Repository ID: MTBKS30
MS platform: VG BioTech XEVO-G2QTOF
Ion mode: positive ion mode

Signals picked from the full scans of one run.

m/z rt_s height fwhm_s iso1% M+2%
393.990 90 3.3e2 7 - -
101.981 90 4.8e1 5 - -
173.959 91 5.7e1 3 - -
111.007 98 1.2e2 3 - -
163.039 185 1.4e3 4 - -
764.110 185 2.1e2 2 - -
559.115 186 3.4e2 4 - -
355.109 186 1.4e2 1 - -
763.144 186 9.6e1 3 - -
560.605 186 6.6e1 4 - -
559.105 186 4.5e2 4 80 -
164.042 186 1.8e2 3 - -
355.094 188 6.0e1 4 - -
163.039 196 3.0e2 2 - -
117.029 203 2.7e1 2 - -
163.037 205 1.1e3 4 - -
145.026 205 1.6e2 2 - -
123.042 205 2.7e1 4 - -
417.338 300 4.2e1 3 - -
741.439 303 3.6e2 2 - -
255.214 304 2.1e2 2 - -
511.196 322 1.4e2 4 - -
511.202 322 2.0e2 4 - -
530.212 354 1.5e2 2 - -
1137.367 355 4.4e2 4 67 27
1137.345 355 3.1e2 3 - -
512.204 355 1.2e2 3 - -
465.187 355 5.4e1 3 - -
483.200 355 6.3e2 4 - -
529.202 355 4.1e2 3 - -
1137.390 355 2.1e2 4 53 -
529.172 404 5.7e1 4 - -
102.128 685 6.7e1 6 - -
102.129 701 4.1e1 5 - -
101.071 703 6.0e1 6 - -
102.127 721 1.2e2 5 - -
102.124 727 1.1e2 6 - -
102.127 735 1.3e2 2 - -
101.071 736 7.2e1 5 - -
102.129 741 1.2e2 2 - -
102.126 762 1.0e2 3 - -
113.963 802 2.4e1 6 - -
100.931 832 3.4e1 3 - -
97.968 841 1.0e2 5 - -
141.957 843 1.0e2 5 - -
100.932 860 4.4e1 8 - -
